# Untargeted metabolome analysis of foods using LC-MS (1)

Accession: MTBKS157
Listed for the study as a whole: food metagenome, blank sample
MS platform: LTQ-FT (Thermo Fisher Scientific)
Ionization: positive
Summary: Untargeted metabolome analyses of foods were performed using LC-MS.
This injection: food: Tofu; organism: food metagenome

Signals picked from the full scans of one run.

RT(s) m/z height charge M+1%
3748 583.254 4.0e4 2 55
3748 1029.859 2.5e4 - -
3750 1065.086 4.7e4 2 108
3750 843.092 1.9e4 - -
3752 1276.592 1.9e4 1 56
3755 1068.587 1.3e5 2 126
3755 1069.345 1.1e5 - -
3755 1069.574 8.0e4 - -
3755 1068.335 5.3e4 - -
3755 1071.554 2.2e4 1 47
3755 987.516 2.1e4 1 53
3757 686.315 1.2e5 2 69
3757 1106.606 4.1e4 2 134
3757 1312.049 3.2e4 - -
3757 1311.725 3.2e4 1 48
3757 1082.064 2.1e4 2 110
3760 1312.371 2.8e4 - -
3760 909.486 2.3e4 1 53
3760 244.190 2.1e4 - -
3760 1108.115 1.8e4 - -
3762 1119.555 3.2e4 - -
3762 797.430 2.1e4 - -
3762 1371.625 2.1e4 - -
3765 827.443 5.6e4 1 48
3765 1289.579 3.6e4 1 70
3765 941.495 1.9e4 1 62
3767 1053.525 6.7e4 1 57
3767 594.024 2.2e4 - -
3767 775.424 2.1e4 1 34
3770 1026.565 5.1e4 2 110
3770 1040.542 4.8e4 - -
3770 407.032 3.3e4 - -
3770 864.077 2.7e4 1 54
3770 1026.315 2.1e4 - -
3770 1071.537 2.0e4 - -
3770 595.030 1.9e4 - -
3772 1368.767 1.5e5 - -
3772 1026.815 6.5e4 - -
3772 1055.539 6.2e4 1 60
3772 1027.318 3.4e4 - -
3772 1037.531 3.1e4 1 51
3772 759.430 1.9e4 - -
3777 927.495 1.0e5 1 54
3777 1318.594 8.3e4 1 85
3777 899.465 6.0e4 - -
3777 1320.100 4.7e4 - -
3777 1361.602 4.6e4 - -
3777 1050.830 4.3e4 2 122
3777 1051.585 3.5e4 - -
3780 1051.082 6.4e4 - -
3780 198.185 2.0e4 - -
3782 1194.580 1.1e5 2 108
3782 1113.549 4.7e4 1 79
3782 1196.086 4.0e4 - -
3782 1286.605 3.7e4 2 105
3782 747.086 3.1e4 - -
3782 1102.064 3.0e4 - -
3782 615.385 2.1e4 - -
3786 863.385 7.8e4 3 91
3786 562.950 5.6e4 - -
3786 1294.259 5.6e4 - -
3786 795.454 5.3e4 1 30
3786 1302.578 5.3e4 - -
3786 750.203 4.6e4 - -
3786 1303.061 3.8e4 - -
3786 967.423 3.8e4 - -
3786 517.714 3.6e4 - -
3786 560.319 3.3e4 - -
3786 613.690 3.0e4 - -
3786 809.441 2.9e4 - -
3786 440.267 2.9e4 - -
3786 249.206 2.4e4 - -
3786 311.221 2.0e4 - -
3786 652.418 1.9e4 - -
3789 868.709 1.0e5 3 130
3789 962.241 5.1e4 - -
3789 271.081 4.3e4 - -
3789 519.210 4.2e4 - -
3789 562.070 4.1e4 - -
3789 870.367 3.5e4 - -
3789 610.563 2.9e4 - -
3789 563.835 2.9e4 - -
3789 649.291 2.5e4 - -
3789 1274.962 2.5e4 - -
3789 1095.536 2.5e4 - -
3789 1106.557 2.5e4 2 148
3791 657.277 7.2e4 2 83
3791 665.264 4.3e4 - -
3791 1294.592 4.3e4 - -
3791 937.509 3.1e4 - -
3791 675.755 2.8e4 - -
3791 1196.599 2.3e4 - -
3793 685.776 5.0e4 2 85
3793 289.091 4.1e4 - -
3793 1188.580 2.2e4 2 150
3793 629.291 2.2e4 - -
3795 688.768 2.4e4 - -
3799 1324.614 2.8e4 2 124
3803 687.324 5.4e4 - -
3803 811.448 3.8e4 - -
3803 1104.560 2.6e4 - -
3807 615.280 3.6e4 1 34
3814 1029.531 2.6e4 - -
3816 927.496 1.0e5 1 50
3816 975.516 4.8e4 1 53
3820 681.305 1.6e5 2 79
3820 1361.604 1.1e5 1 81
3820 1002.533 6.7e4 1 36
3820 689.817 5.5e4 2 75
3820 1362.105 3.3e4 1 46
3826 987.521 2.4e4 - -
3828 937.484 7.7e4 1 51
3828 987.512 2.4e4 - -
3830 510.747 2.0e4 2 54
3833 1089.551 3.1e4 1 51
3833 1110.586 2.9e4 - -
3833 923.503 2.7e4 - -
3833 555.796 2.5e4 2 83
3833 1061.558 2.2e4 - -
3833 539.749 1.9e4 2 69
3835 721.419 6.1e4 1 43
3835 703.406 5.0e4 1 49
3835 971.488 4.8e4 1 50
3835 867.476 2.2e4 1 60
3835 1043.599 1.9e4 - -
3837 853.461 5.9e4 1 44
3837 811.449 4.4e4 1 48
3837 1083.541 2.9e4 1 58
3840 631.815 6.7e4 2 64
3840 1262.625 6.7e4 1 66
3840 1124.563 3.7e4 - -
3840 670.775 3.4e4 2 49
3840 1056.540 2.5e4 - -
3840 597.381 2.2e4 - -
3843 504.172 1.3e5 1 22
3843 1254.115 8.9e4 2 142
3843 1093.557 7.2e4 2 116
3843 1179.571 4.3e4 1 105
3843 1103.054 4.3e4 - -
3843 1122.041 3.4e4 - -
3843 642.273 2.9e4 2 87
3843 1263.126 2.3e4 2 190
3843 1114.067 2.2e4 - -
3843 997.492 2.0e4 - -
3843 1164.540 1.9e4 - -
3845 1248.606 1.6e5 1 20
3845 651.412 1.4e5 1 35
3845 633.401 1.1e5 1 45
3845 457.368 9.5e4 1 37
3845 937.520 9.4e4 1 56
3845 615.391 6.3e4 1 37
3845 765.445 6.1e4 1 38
3845 439.358 5.4e4 1 25
3845 1130.037 5.2e4 - -
3845 1245.246 3.5e4 - -
3845 750.203 3.4e4 - -
3845 1111.569 2.8e4 2 84
3845 1256.112 2.5e4 - -
3845 658.321 2.4e4 - -
3845 839.164 2.2e4 - -
3845 1069.566 2.0e4 - -
3847 1113.553 1.5e5 1 74
3847 1095.547 8.2e4 1 40
3847 517.715 3.5e4 - -
3847 1227.577 3.3e4 - -
3847 599.396 3.2e4 - -
3847 748.638 3.1e4 - -
3847 961.824 2.2e4 - -
3849 797.474 8.8e4 1 45
3849 959.960 6.7e4 1 54
3849 960.783 6.4e4 - -
3849 1058.441 5.6e4 1 89
3849 549.253 4.4e4 2 57
3849 635.415 4.0e4 1 39
3849 988.509 3.9e4 - -
3849 614.738 3.7e4 - -
3849 962.247 3.7e4 - -
3849 1130.548 3.5e4 - -
3849 562.070 3.0e4 - -
3849 1121.531 2.9e4 - -
3849 982.504 2.8e4 - -
3849 516.970 2.5e4 - -
3849 632.813 1.9e4 - -
3852 959.863 8.8e4 - -
3852 960.179 6.8e4 - -
3852 548.252 5.9e4 2 57
3852 959.064 5.7e4 - -
3852 960.050 5.6e4 - -
3852 960.894 4.7e4 - -
3852 191.912 4.4e4 - -
3852 964.820 4.2e4 - -
3852 1120.597 3.1e4 - -
3852 847.067 3.0e4 - -
3852 519.210 2.9e4 - -
3852 658.819 2.9e4 - -
3852 560.317 2.8e4 - -
3852 958.762 2.6e4 - -
3852 920.775 2.1e4 - -
3852 1315.617 2.0e4 - -
3852 845.075 1.9e4 - -
